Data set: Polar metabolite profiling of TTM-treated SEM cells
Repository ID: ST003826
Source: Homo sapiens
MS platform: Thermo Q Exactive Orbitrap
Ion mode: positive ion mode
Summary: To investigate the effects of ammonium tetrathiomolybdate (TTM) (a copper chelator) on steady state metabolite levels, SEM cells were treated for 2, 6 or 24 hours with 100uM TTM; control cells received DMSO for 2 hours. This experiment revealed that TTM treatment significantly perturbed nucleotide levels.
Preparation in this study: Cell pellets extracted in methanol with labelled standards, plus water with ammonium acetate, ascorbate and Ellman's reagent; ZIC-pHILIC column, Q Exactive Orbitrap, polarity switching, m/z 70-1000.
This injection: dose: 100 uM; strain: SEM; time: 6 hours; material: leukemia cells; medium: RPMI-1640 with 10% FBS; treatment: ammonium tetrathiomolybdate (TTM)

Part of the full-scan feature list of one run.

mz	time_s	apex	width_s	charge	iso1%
205.119	400	6.0e5	10	-	-
146.082	400	4.3e5	34	-	-
148.097	400	3.4e5	23	-	-
354.083	400	2.5e5	20	-	-
299.088	400	2.2e5	23	-	-
252.087	400	2.0e5	17	-	-
354.104	400	1.7e5	23	-	-
340.103	400	1.7e5	27	-	-
182.045	400	1.7e5	5	-	-
269.078	400	1.5e5	13	-	-
282.061	400	1.5e5	27	-	-
422.131	400	1.3e5	10	-	-
312.109	400	1.3e5	6	-	-
299.136	400	1.1e5	6	-	-
241.083	401	6.6e5	16	-	-
158.045	401	5.2e5	14	-	-
305.087	401	4.9e5	12	-	-
305.135	401	4.4e5	53	-	-
129.103	401	4.1e5	20	-	-
289.104	401	3.3e5	35	-	-
200.092	401	3.2e5	17	-	-
424.147	401	3.1e5	14	-	-
312.093	401	2.3e5	21	-	-
266.078	401	2.2e5	13	-	-
300.072	401	1.8e5	30	-	-
331.067	401	1.7e5	9	-	-
350.145	401	1.6e5	8	-	-
342.082	401	1.3e5	14	-	-
359.060	401	1.3e5	13	-	-
110.060	401	1.2e5	7	-	-
142.098	402	8.0e5	32	-	-
190.108	402	7.0e5	29	-	-
444.381	402	4.5e5	134	-	-
261.145	402	2.3e5	22	-	-
241.094	402	2.0e5	14	-	-
386.109	402	1.9e5	52	-	-
116.107	402	1.8e5	7	-	-
274.104	402	1.4e5	10	-	-
208.082	402	1.3e5	9	-	-
121.040	403	9.7e5	15	-	-
90.092	403	6.0e5	23	-	-
134.082	403	2.6e5	39	-	-
230.140	403	2.4e5	188	-	-
325.104	403	2.0e5	38	-	-
157.068	403	1.8e5	14	-	-
269.100	403	1.7e5	47	-	-
211.012	403	1.6e5	12	-	-
388.125	403	1.4e5	20	-	-
285.109	404	9.4e5	21	1	17
248.113	404	6.4e5	30	-	-
220.082	404	6.3e5	29	-	-
182.166	404	6.0e5	175	-	-
260.124	404	2.0e5	28	-	-
276.120	404	1.9e5	20	-	-
224.056	404	1.9e5	48	-	-
136.061	404	1.6e5	44	-	-
384.094	404	1.6e5	10	-	-
360.130	404	1.2e5	21	-	-
215.075	404	1.2e5	7	-	-
373.076	404	1.1e5	13	-	-
195.038	405	8.1e5	17	-	-
196.061	405	7.0e5	31	-	-
195.077	405	5.6e5	24	-	-
322.125	405	4.9e5	14	-	-
190.083	405	2.3e5	17	-	-
330.082	405	1.6e5	30	-	-
368.119	405	1.6e5	15	-	-
158.058	405	1.6e5	15	-	-
345.082	405	1.4e5	25	-	-
155.107	405	1.3e5	23	-	-
721.509	407	5.9e5	45	1	38
316.103	407	4.5e5	32	-	-
184.109	407	4.5e5	53	-	-
457.305	407	3.8e5	55	-	-
396.087	407	3.5e5	20	-	-
213.124	407	3.4e5	22	-	-
151.080	407	3.0e5	21	-	-
166.098	407	2.6e5	42	-	-
788.618	407	2.6e5	16	-	-
182.049	407	2.5e5	10	-	-
296.077	407	2.3e5	30	-	-
272.125	407	2.2e5	27	-	-
277.104	407	2.1e5	22	-	-
473.266	407	2.1e5	105	-	-
114.111	407	2.1e5	51	-	-
361.077	407	2.0e5	36	-	-
560.000	407	1.9e5	12	-	-
380.338	407	1.9e5	8	-	-
216.107	407	1.8e5	17	-	-
227.067	407	1.8e5	30	-	-
233.066	407	1.8e5	7	-	-
448.365	407	1.8e5	50	-	-
482.407	407	1.6e5	42	-	-
171.041	407	1.5e5	8	-	-
241.130	407	1.4e5	12	-	-
406.136	407	1.4e5	29	-	-
526.434	407	1.4e5	12	-	-
361.125	407	1.3e5	14	-	-
114.055	408	8.0e5	23	-	-
349.142	408	2.5e5	12	-	-
270.109	408	1.7e5	33	-	-
321.130	408	1.7e5	45	-	-
192.051	408	1.5e5	7	-	-
96.045	408	1.5e5	23	-	-
120.070	408	1.5e5	17	-	-
281.114	408	1.3e5	14	-	-
194.067	409	3.1e5	13	-	-
287.088	409	2.1e5	27	-	-
228.099	409	2.1e5	25	-	-
296.149	409	1.3e5	6	-	-
290.135	410	2.5e5	17	-	-
366.141	410	1.9e5	38	-	-
193.061	410	1.9e5	36	-	-
306.100	410	1.8e5	9	-	-
120.062	410	1.7e5	14	-	-
122.070	410	1.6e5	15	-	-
89.108	410	1.4e5	33	-	-
445.384	410	1.0e5	6	-	-
72.081	411	9.5e5	18	-	-
215.114	411	3.2e5	16	-	-
103.039	411	3.2e5	17	-	-
85.029	411	2.3e5	20	-	-
179.043	411	2.1e5	15	-	-
117.114	411	1.9e5	20	-	-
321.110	411	1.9e5	7	-	-
210.124	411	1.7e5	10	-	-
123.097	411	1.5e5	12	-	-
216.051	411	1.5e5	12	-	-
188.056	411	1.4e5	13	-	-
382.136	412	1.3e5	16	-	-
272.088	414	6.9e5	15	-	-
285.120	414	2.7e5	15	-	-
244.101	414	1.1e5	9	-	-
277.137	415	8.2e5	15	-	-
260.114	415	6.9e5	17	-	-
210.077	415	4.0e5	18	-	-
238.129	415	2.8e5	10	-	-
262.112	415	2.4e5	60	-	-
320.135	415	1.3e5	9	-	-
277.201	415	1.1e5	8	-	-
299.119	416	8.5e5	14	1	22
156.102	416	3.8e5	16	-	-
336.177	416	2.8e5	16	-	-
213.060	416	2.4e5	13	-	-
172.109	416	2.2e5	84	-	-
326.072	416	1.8e5	24	-	-
254.114	416	1.8e5	38	-	-
260.054	416	1.7e5	10	-	-
173.067	416	1.7e5	14	-	-
197.056	416	1.7e5	65	-	-
179.036	416	1.6e5	28	-	-
220.130	416	1.5e5	13	-	-
175.072	416	1.5e5	15	-	-
286.250	416	1.4e5	29	-	-
265.082	416	1.3e5	25	-	-
293.197	416	1.3e5	32	-	-
310.177	417	1.5e5	13	-	-
136.022	417	1.4e5	31	-	-
101.035	417	1.3e5	9	-	-
237.071	417	1.2e5	10	-	-
215.067	418	5.7e5	58	-	-
347.146	418	2.2e5	73	-	-
315.093	418	1.3e5	10	-	-
137.035	419	4.9e5	13	-	-
271.141	419	3.7e5	15	-	-
172.080	419	1.7e5	18	-	-
186.124	419	1.7e5	35	-	-
390.140	419	1.3e5	12	-	-
155.011	420	2.4e5	12	-	-
123.041	420	1.8e5	43	-	-
188.075	420	9.3e4	8	-	-
162.009	422	2.9e5	89	-	-
203.123	422	1.8e5	18	-	-
377.157	422	1.2e5	6	-	-
178.160	423	3.6e5	122	-	-
130.087	423	2.6e5	40	-	-
449.339	423	1.6e5	15	-	-
100.076	423	1.5e5	65	-	-
156.049	423	1.5e5	8	-	-
272.144	423	1.3e5	12	-	-
152.035	423	1.2e5	12	-	-
408.369	423	1.1e5	9	-	-
327.159	424	5.9e5	18	-	-
230.086	424	2.8e5	14	-	-
156.139	424	2.6e5	77	-	-
75.100	424	1.6e5	29	-	-
240.135	424	1.5e5	13	-	-
121.088	424	1.4e5	13	-	-
367.006	424	1.3e5	15	-	-
452.396	424	1.1e5	8	-	-
279.181	424	1.1e5	8	-	-
75.076	425	8.4e5	15	-	-
121.082	425	8.1e5	14	-	-
251.186	425	6.6e5	106	-	-
157.098	425	4.3e5	17	-	-
140.127	425	3.9e5	153	-	-
271.152	425	1.9e5	42	-	-
207.125	425	1.8e5	37	-	-
190.051	425	1.5e5	32	-	-
247.167	425	1.5e5	17	-	-
